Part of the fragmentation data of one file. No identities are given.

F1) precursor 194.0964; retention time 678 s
strong (>30%): 194.096
weak (<5%): 134.060 179.073
